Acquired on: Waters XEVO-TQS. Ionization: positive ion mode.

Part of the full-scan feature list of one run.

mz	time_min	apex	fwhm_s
685.411	3.64	1.1e7	13
831.474	3.64	1.1e7	41
326.433	3.64	1.1e7	158
609.625	3.64	1.1e7	25
610.265	3.64	1.1e7	22
833.650	3.64	1.1e7	38
666.400	3.64	1.1e7	89
760.491	3.64	1.0e7	41
832.882	3.64	1.0e7	70
665.824	3.64	1.0e7	70
578.516	3.64	9.9e6	89
833.778	3.64	9.8e6	32
609.497	3.64	9.7e6	19
832.754	3.64	9.7e6	54
757.355	3.64	9.7e6	32
665.760	3.64	9.5e6	41
610.393	3.64	9.4e6	19
621.722	3.64	9.2e6	47
760.811	3.64	9.2e6	25
833.202	3.64	9.0e6	32
488.133	3.64	8.7e6	66
759.467	3.69	1.4e7	101
622.362	3.69	1.3e7	89
665.952	3.69	1.2e7	41
666.144	3.69	1.2e7	89
666.208	3.69	1.1e7	89
489.861	3.69	1.1e7	95
666.336	3.69	1.0e7	142
686.371	3.69	1.0e7	16
488.453	3.69	9.5e6	89
489.733	3.69	9.4e6	35
577.748	3.69	9.4e6	89
578.260	3.74	1.4e7	95
685.027	3.74	1.4e7	114
621.978	3.74	1.3e7	85
610.137	3.74	1.3e7	19
534.029	3.74	1.3e7	95
685.283	3.74	1.2e7	22
577.812	3.74	1.2e7	95
622.426	3.74	1.2e7	92
710.054	3.74	1.2e7	101
622.554	3.74	1.1e7	16
666.464	3.74	1.1e7	54
610.201	3.74	1.1e7	22
622.490	3.74	1.0e7	85
446.141	3.74	1.0e7	32
401.843	3.74	1.0e7	133
445.949	3.74	8.6e6	54
239.754	3.74	7.7e6	28
665.888	3.80	1.0e7	54
570.707	3.85	8.9e6	57
542.094	3.90	7.5e6	19
460.672	3.95	6.5e6	47
488.517	3.95	6.4e6	16
402.611	3.95	5.7e6	19
118.305	4.01	1.0e7	19
710.502	4.01	6.6e6	19
542.670	4.01	6.2e6	19
798.639	4.06	7.7e6	13
798.383	4.06	7.2e6	16
562.257	4.06	6.4e6	13
326.626	4.06	6.1e6	16
326.561	4.17	7.4e6	51
335.204	4.22	1.2e7	28
599.255	4.27	1.3e7	13
687.011	4.27	1.2e7	16
687.267	4.27	1.2e7	19
511.113	4.27	1.2e7	22
687.075	4.27	1.1e7	19
599.063	4.27	1.1e7	16
686.883	4.27	1.0e7	28
570.771	4.27	9.8e6	51
687.139	4.32	9.6e6	22
180.599	4.43	1.4e7	41
181.303	4.43	1.3e7	44
180.535	4.43	1.1e7	38
181.367	4.43	8.4e6	32
488.453	4.43	7.7e6	16
139.497	4.48	1.4e7	41
118.369	4.48	1.0e7	19
577.940	4.48	8.5e6	22
683.938	4.48	8.4e6	22
665.952	4.48	8.2e6	19
758.507	4.48	6.1e6	19
118.305	4.54	1.2e7	19
578.004	4.54	1.2e7	22
534.413	4.54	1.0e7	22
666.144	4.54	9.5e6	22
683.682	4.54	8.3e6	25
753.962	4.54	7.6e6	19
240.586	4.54	7.5e6	19
709.669	4.54	6.9e6	19
445.885	4.54	6.9e6	19
758.443	4.54	6.3e6	19
124.067	4.54	6.1e6	28
759.211	4.54	6.0e6	19
577.876	4.59	1.1e7	22
490.053	4.59	1.1e7	22
534.349	4.59	1.1e7	19
533.965	4.59	1.0e7	22
533.901	4.59	1.0e7	22
578.196	4.59	1.0e7	22
490.181	4.59	9.8e6	22
757.867	4.59	9.6e6	22
577.812	4.59	9.5e6	22
710.310	4.59	9.4e6	19
621.978	4.59	9.3e6	22
489.861	4.59	9.2e6	22
709.862	4.59	8.6e6	19
534.477	4.59	8.2e6	16
534.541	4.59	8.0e6	16
446.013	4.59	7.9e6	16
754.218	4.59	7.8e6	19
446.333	4.59	7.7e6	13
757.931	4.59	7.6e6	22
577.748	4.59	7.0e6	22
757.675	4.59	7.0e6	22
758.315	4.59	6.2e6	19
488.197	4.59	5.9e6	25
117.857	4.64	1.2e7	51
578.132	4.64	1.1e7	22
622.298	4.64	1.1e7	22
622.106	4.64	1.0e7	22
578.452	4.64	1.0e7	22
489.989	4.64	1.0e7	19
578.260	4.64	1.0e7	22
534.093	4.64	1.0e7	22
622.042	4.64	9.9e6	22
622.234	4.64	9.9e6	22
534.029	4.64	9.7e6	22
490.117	4.64	9.6e6	19
710.246	4.64	9.2e6	22
621.914	4.64	9.1e6	22
622.362	4.64	8.9e6	22
533.773	4.64	8.6e6	22
666.208	4.64	8.5e6	19
665.824	4.64	8.4e6	19
622.490	4.64	8.3e6	22
666.080	4.64	8.3e6	22
666.272	4.64	8.2e6	22
489.797	4.64	8.1e6	19
621.786	4.64	8.0e6	22
709.798	4.64	7.9e6	19
622.426	4.64	7.7e6	22
490.437	4.64	7.6e6	19
798.575	4.64	7.3e6	22
684.195	4.64	7.2e6	13
446.141	4.64	7.0e6	16
754.154	4.64	6.7e6	19
758.827	4.64	6.6e6	19
488.389	4.64	6.5e6	22
757.611	4.64	6.5e6	19
684.258	4.64	5.9e6	22
402.611	4.64	5.5e6	19
797.999	4.64	5.3e6	16
622.170	4.69	1.2e7	22
578.324	4.69	1.1e7	22
578.068	4.69	1.1e7	22
490.245	4.69	1.0e7	22
490.309	4.69	9.2e6	22
489.925	4.69	9.2e6	22
490.373	4.69	9.1e6	22
709.925	4.69	9.1e6	19
666.400	4.69	9.0e6	19
621.850	4.69	8.7e6	22
684.130	4.69	8.5e6	22
709.990	4.69	8.0e6	22
709.733	4.69	7.9e6	19
757.803	4.69	7.2e6	22
683.810	4.69	7.1e6	22
710.438	4.69	6.7e6	19
798.511	4.69	6.5e6	19
684.066	4.69	6.3e6	22
262.928	5.01	1.1e7	19
263.120	5.06	1.1e7	19
180.791	5.12	1.1e7	92
459.903	5.12	1.0e7	177
180.599	5.12	9.2e6	66
570.259	5.12	8.3e6	66
570.067	5.12	6.8e6	44
181.175	5.17	1.2e7	95
303.644	5.17	1.2e7	133
570.451	5.17	8.3e6	85
362.794	5.17	7.6e6	51
516.746	5.17	6.6e6	22
180.535	5.17	6.1e6	16
359.594	5.22	1.3e7	133
180.919	5.22	1.2e7	92
584.405	5.22	5.4e6	25
181.111	5.27	1.2e7	98
180.727	5.27	1.0e7	63
326.049	5.27	8.6e6	25
181.303	5.27	8.2e6	32
139.561	5.33	1.4e7	101
181.047	5.33	1.2e7	104
180.663	5.33	9.8e6	47
570.579	5.33	7.0e6	51
684.706	5.33	5.9e6	28
488.133	5.33	5.9e6	28
540.366	5.33	5.6e6	19
